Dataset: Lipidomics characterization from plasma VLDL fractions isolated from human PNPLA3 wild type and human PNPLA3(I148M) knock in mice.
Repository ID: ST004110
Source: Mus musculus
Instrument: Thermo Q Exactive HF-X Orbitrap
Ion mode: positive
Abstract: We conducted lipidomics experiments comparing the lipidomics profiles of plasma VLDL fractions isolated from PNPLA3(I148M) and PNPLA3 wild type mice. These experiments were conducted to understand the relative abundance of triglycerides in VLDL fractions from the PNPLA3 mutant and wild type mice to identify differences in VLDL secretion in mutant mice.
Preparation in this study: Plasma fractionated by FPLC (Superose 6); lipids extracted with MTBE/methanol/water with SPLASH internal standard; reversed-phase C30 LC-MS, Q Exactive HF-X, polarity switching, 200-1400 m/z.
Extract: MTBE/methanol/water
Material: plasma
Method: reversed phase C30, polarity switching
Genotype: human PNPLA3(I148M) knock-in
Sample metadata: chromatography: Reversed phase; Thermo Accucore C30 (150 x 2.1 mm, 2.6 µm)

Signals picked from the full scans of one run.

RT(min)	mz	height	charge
20.95	230.6986	3.8e5	-
20.95	577.5180	2.9e5	-
20.95	990.8278	2.8e5	-
20.95	230.9492	2.8e5	-
20.95	771.6702	2.6e5	-
20.97	337.2342	1.6e5	-
20.98	979.7713	3.6e5	1
20.98	1045.8563	2.8e5	-
20.98	917.7934	2.7e5	-
20.98	365.1359	2.6e5	-
20.98	388.2542	2.4e5	-
20.98	725.6881	2.4e5	-
20.98	345.1882	2.0e5	-
20.98	679.6351	1.9e5	-
21.00	328.2538	4.5e5	-
21.00	374.3027	3.8e5	-
21.00	275.1232	3.6e5	-
21.00	957.8245	3.5e5	1
21.00	287.1465	2.3e5	-
21.00	204.1594	2.3e5	-
21.00	265.2386	2.2e5	-
21.00	332.1488	1.8e5	-
21.00	341.1569	1.6e5	-
21.00	329.1568	1.6e5	-
21.01	809.7419	2.8e5	-
21.01	782.7235	2.7e5	-
21.01	540.4478	2.7e5	-
21.01	343.2240	2.1e5	-
21.01	278.1599	2.0e5	-
21.01	235.1301	1.9e5	-
21.01	432.2807	1.7e5	-
21.01	311.2559	1.7e5	-
21.03	760.6663	4.6e5	1
21.03	411.3511	4.6e5	-
21.03	376.3187	4.4e5	-
21.03	299.1098	4.0e5	-
21.03	369.3505	3.5e5	-
21.03	685.4360	3.1e5	-
21.03	339.1390	2.8e5	-
21.03	269.1720	2.8e5	-
21.03	759.6731	2.7e5	-
21.03	257.1606	2.1e5	-
21.03	563.5337	2.0e5	-
21.03	437.1932	2.0e5	-
21.03	369.2975	1.9e5	-
21.03	331.2090	1.9e5	-
21.03	266.1966	1.8e5	-
21.03	240.1452	1.8e5	-
21.03	255.2178	1.8e5	-
21.03	740.5778	1.8e5	-
21.03	691.6737	1.7e5	-
21.03	373.1831	1.6e5	-
21.03	675.6584	1.6e5	-
21.03	408.3319	1.4e5	-
21.03	257.1359	1.4e5	-
21.04	839.7107	4.8e5	1
21.04	413.2661	4.1e5	-
21.04	905.7932	3.0e5	-
21.04	443.1830	3.0e5	-
21.04	409.3120	2.8e5	-
21.04	665.6001	2.4e5	-
21.04	637.6245	2.3e5	-
21.04	726.6111	2.1e5	-
21.04	226.0991	2.1e5	-
21.04	751.6328	1.8e5	-
21.04	432.2382	1.7e5	-
21.06	350.2664	3.9e5	-
21.06	392.3134	3.8e5	-
21.06	213.1097	3.2e5	-
21.06	341.2661	3.0e5	-
21.06	505.5092	2.4e5	-
21.06	989.8629	2.4e5	-
21.06	249.1557	2.0e5	-
21.06	221.1010	1.7e5	-
21.07	688.6389	4.8e5	-
21.07	253.2022	3.5e5	-
21.07	945.7304	3.2e5	-
21.07	218.1081	2.3e5	-
21.07	207.1492	2.0e5	-
21.07	814.7134	2.0e5	-
21.07	743.6777	1.8e5	-
21.09	406.3290	3.4e5	-
21.09	1007.8631	3.4e5	-
21.09	283.0802	2.4e5	-
21.09	689.6926	2.3e5	-
21.09	409.1980	2.2e5	-
21.09	294.9387	2.0e5	-
21.09	340.3321	1.6e5	-
21.09	453.3980	1.5e5	-
21.09	252.1447	1.5e5	-
21.10	919.7172	4.1e5	-
21.10	227.1002	3.2e5	-
21.10	309.2033	2.0e5	-
21.10	248.1241	1.7e5	-
21.12	977.8348	4.6e5	-
21.12	224.6915	3.6e5	-
21.12	551.2407	2.5e5	-
21.12	224.9424	2.4e5	-
21.12	266.1727	2.4e5	-
21.12	966.8300	2.3e5	-
21.12	279.1814	2.2e5	-
21.12	280.1758	2.2e5	-
21.12	272.9697	1.9e5	-
21.12	381.1494	1.7e5	-
21.12	365.1920	1.7e5	-
21.12	261.1960	1.6e5	-
21.13	224.6980	2.6e5	-
21.13	255.0852	2.6e5	-
21.13	265.1656	2.1e5	-
21.14	253.1406	4.0e5	-
21.16	237.0959	5.1e5	-
21.16	231.1451	4.0e5	-
21.16	752.5212	4.0e5	-
21.16	270.2425	3.8e5	-
21.16	393.3202	3.7e5	-
21.16	279.1063	3.4e5	-
21.16	315.1775	3.4e5	-
21.16	202.1380	2.9e5	-
21.16	668.6165	2.5e5	-
21.17	870.8288	2.7e5	-
21.17	205.0748	2.3e5	-
21.19	231.1591	3.9e5	-
21.19	546.2854	3.6e5	-
21.19	285.1668	3.3e5	-
21.19	307.2490	3.3e5	-
21.19	834.8028	3.2e5	-
21.20	617.6345	3.6e5	-
21.20	344.2278	3.6e5	-
21.22	290.2334	5.2e5	-
21.22	363.3103	3.1e5	-
21.23	483.4087	4.8e5	-
21.23	944.8447	4.5e5	-
21.23	255.2176	4.0e5	-
21.23	521.5047	4.0e5	-
21.23	512.3011	3.4e5	-
21.25	498.4002	4.9e5	-
21.25	493.4732	4.9e5	-
21.25	393.3328	4.3e5	-
21.25	301.4884	4.2e5	-
21.25	224.1756	3.6e5	-
21.25	212.1492	2.9e5	-
21.26	964.9108	5.0e5	-
21.26	686.6573	4.8e5	-
21.26	300.2015	4.3e5	-
21.26	309.2277	4.2e5	-
21.26	223.1916	4.1e5	-
21.26	665.5988	3.6e5	-
21.27	306.2717	4.9e5	-
21.27	667.6135	4.9e5	-
21.27	437.3602	4.5e5	-
21.27	232.1121	4.0e5	-
21.27	319.2840	3.8e5	-
21.29	277.1403	4.3e5	-
21.29	212.4445	4.0e5	-
21.29	213.0866	3.1e5	-
21.30	212.4387	4.6e5	-
21.30	213.0981	4.4e5	-
21.30	319.1724	4.0e5	-
21.30	269.1718	3.8e5	-
21.30	259.1399	3.6e5	-
21.32	233.0788	4.6e5	-
21.32	551.5034	3.6e5	-
21.32	230.1239	3.2e5	-
21.32	432.2802	2.6e5	-
21.32	232.1545	2.0e5	-
21.32	311.1827	2.0e5	-
21.33	785.6717	5.0e5	-
21.35	315.1775	2.7e5	-
21.35	214.2165	2.3e5	-
21.35	430.3642	1.9e5	-
21.36	240.1706	2.6e5	-
21.36	765.7195	2.5e5	-
21.36	637.6249	2.2e5	-
21.36	207.1492	2.1e5	-
21.36	702.5374	1.7e5	-
21.36	496.3845	1.7e5	-
21.38	921.7311	4.0e5	-
21.38	343.2242	2.3e5	-
21.38	283.1872	2.0e5	-
21.38	243.1815	1.8e5	-
21.39	367.3362	2.5e5	-
21.39	728.6190	2.4e5	-
21.39	390.2978	2.3e5	-
21.39	235.1550	2.3e5	-
21.39	542.4265	1.8e5	-
21.39	483.2721	1.6e5	-
21.39	259.1516	1.4e5	-
21.41	770.6903	2.3e5	-
21.41	1023.8686	2.1e5	-
21.41	356.2853	1.8e5	-
21.41	589.6036	1.7e5	-
21.41	716.6257	1.6e5	-
21.41	340.3323	1.6e5	-
21.42	957.7855	3.8e5	-
21.42	350.2663	3.4e5	-
21.42	279.1063	3.2e5	-
21.42	202.1437	3.0e5	-
21.42	934.8274	2.9e5	-
21.42	283.2244	2.6e5	-
21.42	584.4736	2.3e5	-
